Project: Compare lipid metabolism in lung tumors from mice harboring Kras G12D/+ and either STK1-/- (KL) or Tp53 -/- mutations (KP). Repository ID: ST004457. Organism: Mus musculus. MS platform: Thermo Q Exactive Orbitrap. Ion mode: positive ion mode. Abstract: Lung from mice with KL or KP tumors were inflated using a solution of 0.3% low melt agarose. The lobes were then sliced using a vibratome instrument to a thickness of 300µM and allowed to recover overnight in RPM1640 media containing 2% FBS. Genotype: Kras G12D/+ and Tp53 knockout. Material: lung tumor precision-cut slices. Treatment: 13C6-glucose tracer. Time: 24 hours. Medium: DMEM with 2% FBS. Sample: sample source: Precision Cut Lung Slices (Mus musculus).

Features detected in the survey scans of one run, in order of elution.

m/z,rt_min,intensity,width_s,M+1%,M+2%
813.574,11.37,3.9e6,4,53,14
834.525,11.37,2.6e6,8,51,-
796.548,11.37,2.5e6,5,43,-
782.574,11.37,1.7e6,15,-,-
1466.088,11.37,1.0e6,5,84,80
663.515,11.37,9.9e5,5,-,-
972.792,11.37,9.5e5,18,-,-
886.786,11.37,9.1e5,19,56,-
513.201,11.37,9.1e5,12,-,-
1600.079,11.37,8.9e5,5,110,60
736.491,11.37,6.9e5,6,-,-
1484.069,11.37,6.6e5,4,-,-
753.574,11.38,6.8e6,5,-,-
1463.079,11.38,3.0e6,5,67,-
1460.068,11.38,2.5e6,5,92,49
810.526,11.38,1.7e6,10,47,-
923.637,11.38,1.3e6,6,-,-
772.548,11.38,1.2e6,7,56,-
1624.080,11.38,1.1e6,6,105,-
780.574,11.38,9.5e5,3,-,-
755.578,11.38,9.0e5,4,-,-
859.529,11.38,7.3e5,6,-,-
1471.107,11.38,6.3e5,2,92,77
752.520,11.39,4.8e6,7,43,-
712.491,11.39,2.7e6,5,51,-
691.501,11.39,1.7e6,6,-,-
667.537,11.39,1.2e6,3,56,-
911.825,11.39,1.1e6,8,-,-
748.598,11.39,1.0e6,9,-,-
1677.111,11.39,7.8e5,5,-,-
782.723,11.39,7.7e5,8,-,-
841.668,11.39,6.7e5,12,64,-
670.548,11.39,6.6e5,5,-,-
688.491,11.40,7.0e6,6,36,9
664.528,11.40,6.0e6,5,42,18
512.197,11.40,3.1e6,12,-,-
591.534,11.40,3.1e6,5,43,16
594.544,11.40,1.5e6,5,49,-
715.501,11.40,1.4e6,5,52,-
793.559,11.40,1.1e6,6,-,-
1281.841,11.40,9.7e5,4,88,-
836.583,11.40,8.3e5,4,-,-
920.632,11.40,6.5e5,3,-,-
785.606,11.41,6.3e6,5,45,12
715.575,11.41,4.6e6,5,48,-
768.580,11.41,3.3e6,5,-,-
825.693,11.41,1.8e6,10,-,-
823.989,11.41,1.3e6,3,-,-
735.572,11.41,1.3e6,5,-,-
820.569,11.41,9.5e5,8,-,-
752.727,11.41,9.1e5,10,-,-
846.754,11.41,9.0e5,9,-,-
897.019,11.41,8.7e5,5,88,-
732.950,11.41,7.0e5,6,-,-
924.641,11.41,6.7e5,6,-,-
832.775,11.41,6.5e5,14,-,-
934.822,11.42,2.2e6,38,-,-
861.809,11.42,2.2e6,23,-,-
595.560,11.42,9.3e5,4,-,-
823.619,11.42,8.1e5,5,-,-
946.785,11.42,2.4e6,12,-,-
911.623,11.42,1.6e6,5,83,-
534.488,11.42,1.1e6,5,-,-
531.462,11.42,9.4e5,65,-,-
856.774,11.42,7.5e5,18,-,-
977.827,11.42,7.1e5,18,-,-
909.616,11.43,6.2e6,5,-,-
892.590,11.43,4.6e6,5,44,-
734.568,11.43,3.5e6,5,-,-
784.584,11.43,2.5e6,5,64,-
824.491,11.43,1.1e6,5,-,-
819.606,11.43,1.0e6,5,66,109
760.585,11.43,9.9e5,3,-,-
850.559,11.43,9.0e5,6,-,-
815.593,11.43,8.2e5,6,51,79
738.543,11.43,7.3e5,5,-,-
898.609,11.43,6.7e5,4,-,-
860.806,11.44,3.2e6,20,-,-
907.637,11.44,2.0e6,5,53,-
516.426,11.44,1.8e6,4,41,-
935.825,11.44,1.7e6,29,35,-
1255.788,11.44,1.2e6,4,51,-
842.590,11.44,1.0e6,3,-,-
975.820,11.44,8.3e5,9,-,-
862.812,11.44,7.2e5,21,-,-
805.605,11.44,7.1e5,4,-,-
994.785,11.44,6.7e5,16,-,-
872.760,11.44,6.4e5,18,-,-
564.429,11.45,1.4e6,5,-,-
646.581,11.46,3.7e6,5,52,-
781.574,11.46,3.5e6,9,-,-
835.621,11.46,2.6e6,4,43,18
765.516,11.46,2.6e6,5,77,32
742.537,11.46,1.9e6,15,-,-
579.534,11.46,1.8e6,9,44,-
947.789,11.46,1.5e6,16,53,-
818.591,11.46,1.4e6,6,-,-
729.574,11.46,9.8e5,5,-,-
728.571,11.46,8.3e5,5,-,-
561.523,11.46,6.3e5,6,-,-
746.533,11.47,4.4e6,8,43,-
762.506,11.47,3.8e6,5,57,21
894.599,11.47,2.0e6,4,52,-
691.574,11.47,1.4e6,4,35,-
974.817,11.47,1.2e6,19,-,-
826.558,11.47,1.1e6,17,63,-
771.603,11.47,9.1e5,3,-,-
724.557,11.47,8.7e5,7,-,-
617.550,11.47,6.3e5,8,-,-
839.561,11.48,4.8e6,5,-,-
776.542,11.48,4.8e6,9,49,-
878.568,11.48,4.3e6,5,64,-
897.584,11.48,2.2e6,4,62,-
637.555,11.48,1.6e6,3,56,-
849.585,11.48,1.6e6,4,42,-
740.518,11.48,1.4e6,9,-,-
641.550,11.48,1.2e6,5,49,-
802.535,11.48,1.2e6,4,-,-
589.555,11.48,1.1e6,5,52,-
882.582,11.48,7.4e5,3,-,-
666.507,11.48,6.6e5,5,-,-
1510.085,11.48,6.4e5,6,113,-
1539.108,11.49,2.8e6,4,88,-
748.549,11.49,2.3e6,7,52,-
1513.099,11.49,1.6e6,5,-,-
1563.109,11.49,1.2e6,4,111,84
689.532,11.49,1.1e6,6,-,-
842.572,11.49,1.0e6,8,-,-
1508.124,11.49,8.8e5,6,-,-
1474.083,11.49,8.0e5,4,80,-
948.329,11.49,7.0e5,4,-,-
1592.138,11.49,6.6e5,4,-,-
613.555,11.49,3.6e6,6,-,-
741.515,11.49,2.8e6,7,49,-
1477.093,11.49,8.7e5,4,111,-
1483.121,11.50,5.1e6,4,104,54
681.523,11.50,4.7e6,6,34,19
873.584,11.50,4.4e6,6,36,16
864.639,11.50,1.2e6,5,-,-
881.577,11.50,1.1e6,5,-,-
831.590,11.50,1.0e6,5,-,-
1486.130,11.51,5.5e6,4,69,32
1433.105,11.51,4.0e6,4,64,47
1507.119,11.51,1.2e6,2,-,-
1414.168,11.51,1.1e6,3,71,97
639.507,11.51,7.7e5,5,-,-
717.620,11.52,4.6e6,6,37,38
636.497,11.52,1.5e6,6,-,-
614.558,11.52,1.5e6,6,-,-
1514.147,11.52,1.3e6,5,64,-
1265.844,11.52,1.0e6,3,-,-
763.574,11.52,7.3e5,7,-,-
1560.146,11.52,6.7e5,2,-,-
657.234,11.53,3.7e6,6,-,-
717.514,11.53,3.0e6,6,-,-
582.544,11.53,2.6e6,5,-,-
712.526,11.53,1.9e6,4,47,-
961.539,11.53,1.7e6,6,87,-
779.588,11.53,1.1e6,6,-,-
741.530,11.53,1.0e6,5,-,-
723.640,11.53,9.6e5,4,-,-
1590.128,11.53,6.7e5,5,150,-
1511.136,11.54,4.1e6,5,84,42
975.050,11.54,1.7e6,3,-,-
1557.133,11.54,1.2e6,4,85,-
1593.141,11.54,7.1e5,4,-,-
792.554,11.55,2.9e6,4,54,-
868.590,11.55,1.9e6,6,54,67
1534.137,11.55,1.1e6,2,-,-
810.600,11.55,1.0e6,4,-,-
1568.131,11.55,8.0e5,7,-,-
776.580,11.55,7.8e5,12,-,-
1536.146,11.55,7.2e5,2,-,-
727.653,11.55,6.3e5,5,-,-
857.579,11.56,5.6e6,6,61,21
700.573,11.56,4.9e6,6,43,-
882.606,11.56,4.4e6,5,50,-
1462.084,11.56,3.8e6,5,81,-
1466.098,11.56,3.3e6,5,-,-
520.508,11.56,2.5e6,5,-,-
795.562,11.56,1.5e6,3,-,-
583.548,11.56,1.2e6,5,-,-
688.582,11.56,6.6e6,5,37,-
865.579,11.56,4.3e6,5,45,23
885.616,11.56,2.7e6,4,60,-
688.528,11.56,2.4e6,12,-,-
1428.168,11.56,1.9e6,3,77,88
682.562,11.56,1.9e6,6,58,-
974.548,11.56,1.4e6,5,52,-
1471.117,11.56,1.3e6,3,80,68
762.542,11.56,1.2e6,4,-,-
767.590,11.56,1.1e6,10,-,-
1424.067,11.56,1.0e6,6,-,-
765.584,11.56,9.3e5,7,-,-
538.519,11.56,9.3e5,5,54,-
1560.098,11.56,8.9e5,3,100,-
802.477,11.56,8.4e5,3,-,-
1477.136,11.56,6.9e5,2,-,-
749.589,11.56,6.3e5,5,-,-
1436.071,11.57,2.0e6,5,75,-
1537.102,11.57,1.7e6,11,-,-
1449.192,11.57,1.5e6,5,-,-
1499.128,11.57,1.0e6,2,-,-
732.531,11.57,9.5e5,4,-,-
1291.861,11.57,7.0e5,6,-,-
817.569,11.58,9.1e5,7,-,-
521.512,11.58,7.7e5,6,-,-
1486.085,11.59,2.7e6,6,95,-
1490.100,11.59,2.4e6,9,-,-
670.480,11.59,8.4e5,5,-,-
1545.130,11.59,7.4e5,4,-,-
875.005,11.59,7.2e5,4,-,-
802.559,11.59,6.8e5,11,-,-
655.566,11.60,6.4e6,6,57,30
1536.100,11.60,1.9e6,5,-,-
812.522,11.60,1.6e6,5,56,-
1264.834,11.60,1.3e6,8,-,-
1453.207,11.60,1.3e6,3,-,-
1450.195,11.60,1.2e6,5,117,63
744.494,11.60,7.6e5,6,-,-
1522.134,11.60,7.4e5,5,-,-
513.201,11.60,7.0e5,11,-,-
658.576,11.61,3.5e6,5,48,41
1450.084,11.61,1.5e6,4,86,-
815.531,11.61,9.3e5,4,-,-
978.760,11.61,7.6e5,8,-,-
737.550,11.61,7.2e5,5,-,-
608.560,11.62,6.7e6,9,40,29
771.563,11.62,6.6e6,5,39,13
932.622,11.62,3.9e6,6,66,37
888.014,11.62,3.2e6,5,120,-
1775.019,11.62,1.5e6,8,-,-
918.605,11.62,1.5e6,6,57,41
764.543,11.62,1.2e6,6,63,-
860.314,11.62,1.1e6,5,-,-
1504.115,11.62,7.7e5,5,-,-
695.533,11.62,7.2e5,8,-,-
814.984,11.63,3.4e6,5,62,-
915.595,11.63,3.4e6,5,55,33
512.197,11.63,3.1e6,10,-,-
935.632,11.63,2.3e6,5,61,40
1263.830,11.63,2.1e6,7,-,-
778.567,11.63,1.4e6,4,-,-
1454.098,11.63,1.2e6,4,59,37
665.495,11.63,1.2e6,7,-,-
1527.149,11.63,9.0e5,5,79,-
1523.139,11.63,7.3e5,3,-,-
523.471,11.63,6.7e5,4,-,-
915.820,11.63,6.3e5,5,-,-
788.522,11.63,6.1e6,5,52,-
720.496,11.63,4.4e6,5,38,-
738.542,11.63,4.3e6,5,55,-
1515.111,11.63,4.1e6,17,70,-
794.590,11.63,4.1e6,5,37,-
791.532,11.63,4.0e6,4,47,-
1496.089,11.63,2.6e6,5,78,-
800.611,11.63,2.2e6,4,-,-
1491.110,11.64,5.0e6,4,95,49
1488.099,11.64,2.8e6,7,115,-
1512.100,11.64,2.5e6,5,75,-
1628.962,11.64,1.5e6,4,100,58
1500.102,11.64,1.2e6,5,-,-
658.238,11.64,1.2e6,7,-,-
726.507,11.64,1.1e6,6,-,-
1499.141,11.64,1.0e6,4,69,79
1525.142,11.64,9.6e5,7,-,-
769.597,11.64,9.6e5,10,-,-
766.588,11.64,9.3e5,7,-,-
1776.024,11.64,8.9e5,8,-,-
770.601,11.64,8.6e5,8,-,-
881.590,11.64,8.5e5,3,-,-
536.165,11.64,8.3e5,4,-,-
1565.126,11.64,8.0e5,7,-,-
733.957,11.64,7.2e5,4,-,-
641.303,11.65,3.1e6,5,23,-
664.491,11.65,2.9e6,5,-,-
777.564,11.65,2.1e6,5,-,-
972.734,11.65,1.6e6,9,60,-
771.604,11.65,8.7e5,9,-,-
798.564,11.65,7.4e5,7,-,-
773.611,11.65,6.9e5,5,-,-
1604.108,11.65,6.4e5,5,-,-
1591.142,11.65,6.3e5,6,-,-
1503.152,11.65,6.3e5,5,93,-
1580.112,11.66,5.1e6,5,94,60
690.544,11.66,5.0e6,12,35,-
736.584,11.66,4.9e6,3,47,-
678.544,11.66,1.6e6,6,-,-
802.598,11.66,1.3e6,5,64,76
857.638,11.66,1.1e6,6,53,-
819.572,11.66,6.4e5,4,-,-
891.595,11.67,1.6e6,5,43,48
634.576,11.67,1.3e6,6,-,-
774.564,11.67,9.6e5,5,-,-
979.853,11.67,7.2e5,6,-,-
914.817,11.67,7.1e5,13,-,-
767.532,11.68,5.2e6,5,43,-
631.566,11.68,4.1e6,5,46,-
837.595,11.68,3.1e6,10,48,33
672.496,11.68,1.6e6,5,-,-
788.559,11.68,9.9e5,11,54,-
1461.164,11.68,9.8e5,4,77,-
805.608,11.68,9.8e5,6,-,-
542.541,11.68,8.9e5,5,-,-
1470.193,11.68,6.5e5,3,-,-
743.532,11.69,5.0e6,5,39,-
714.543,11.69,3.7e6,7,37,-
1435.121,11.69,2.1e6,6,-,-
908.622,11.69,2.1e6,4,65,34
524.531,11.69,1.3e6,5,-,-
1521.139,11.69,1.3e6,7,-,-
702.507,11.69,1.0e6,6,-,-
818.570,11.69,9.8e5,7,-,-
800.593,11.69,8.8e5,7,-,-
911.632,11.69,8.4e5,4,-,-
1545.138,11.69,8.2e5,3,-,-
1480.109,11.69,6.7e5,3,-,-
716.558,11.69,3.9e6,9,43,-
1519.132,11.69,3.3e6,4,-,-
1567.138,11.69,1.2e6,6,77,-
822.583,11.69,7.0e5,3,-,-
798.584,11.70,1.6e6,8,-,-
1428.044,11.70,9.3e5,4,88,-
1484.167,11.71,4.2e6,4,71,-
1487.178,11.71,2.8e6,5,96,-
1436.125,11.71,2.0e6,5,-,-
765.665,11.71,1.8e6,6,-,-
935.826,11.71,7.3e5,9,-,-
1522.105,11.72,6.0e6,6,94,66
841.578,11.72,4.7e6,12,-,-
698.513,11.72,4.7e6,7,51,-
797.581,11.73,2.4e6,9,-,-
746.512,11.73,1.9e6,10,-,-
1572.121,11.73,1.2e6,3,-,-
1475.078,11.73,1.0e6,3,-,-
1437.137,11.74,6.4e6,5,102,43
1486.173,11.74,3.1e6,4,-,-
717.631,11.74,1.6e6,6,-,-
901.523,11.74,8.3e5,6,-,-
757.543,11.75,3.9e6,7,32,-
856.584,11.75,1.9e6,9,-,-
764.661,11.75,1.4e6,7,-,-
896.770,11.76,3.1e6,6,-,-
1440.145,11.76,2.5e6,5,67,-
770.510,11.76,1.8e6,5,-,-
713.618,11.76,1.3e6,5,-,-
1424.060,11.76,1.2e6,6,-,-
752.520,11.76,1.0e6,6,-,-
1422.054,11.76,3.2e6,6,-,-
774.583,11.76,2.4e6,7,-,-
771.573,11.76,2.2e6,6,-,-
791.687,11.76,9.8e5,4,-,-
701.544,11.76,9.4e5,3,-,-
700.540,11.76,8.2e5,3,-,-
906.791,11.77,3.0e6,14,68,-
1425.065,11.77,1.9e6,5,84,-
971.789,11.77,1.4e6,7,-,-
904.815,11.77,1.4e6,13,-,-
702.544,11.77,1.2e6,7,-,-
805.578,11.77,7.8e5,7,-,-
693.516,11.78,5.9e6,6,40,-
842.581,11.78,2.1e6,10,80,43
847.757,11.78,1.7e6,8,-,-
860.599,11.78,1.6e6,5,85,-
974.816,11.78,1.4e6,6,-,-
934.822,11.78,1.4e6,10,-,-
716.627,11.78,1.1e6,7,-,-
952.833,11.78,9.9e5,9,-,-
839.560,11.78,8.1e5,3,-,-
551.503,11.78,7.8e5,6,-,-
822.601,11.79,3.7e6,4,52,-
1423.056,11.79,2.9e6,5,-,-
859.593,11.79,1.5e6,10,-,-
762.600,11.79,1.5e6,3,-,-
910.822,11.79,1.5e6,9,44,-
1480.061,11.79,9.9e5,4,-,-
773.579,11.80,4.3e6,7,-,-
770.570,11.80,4.1e6,8,-,-
860.806,11.80,3.2e6,6,54,-
994.786,11.80,2.6e6,6,70,27
903.811,11.80,2.1e6,6,-,-
549.488,11.80,1.9e6,5,49,-
897.773,11.80,1.8e6,7,-,-
772.576,11.80,1.2e6,5,-,-
738.505,11.80,1.1e6,4,-,-
556.530,11.80,1.1e6,5,-,-
920.770,11.81,5.2e6,6,72,20
947.781,11.81,2.8e6,6,-,-
900.802,11.81,2.8e6,7,-,-
816.575,11.81,2.6e6,4,-,-
768.553,11.81,2.1e6,5,-,-
978.848,11.81,1.7e6,7,56,-
1497.073,11.81,1.6e6,4,-,-
890.816,11.81,1.6e6,2,-,-
741.670,11.81,1.4e6,6,-,-
686.556,11.81,1.3e6,4,-,-
795.593,11.81,9.6e5,3,-,-
977.827,11.81,9.6e5,4,-,-
808.775,11.81,7.2e5,6,-,-
814.595,11.82,5.5e6,4,-,-
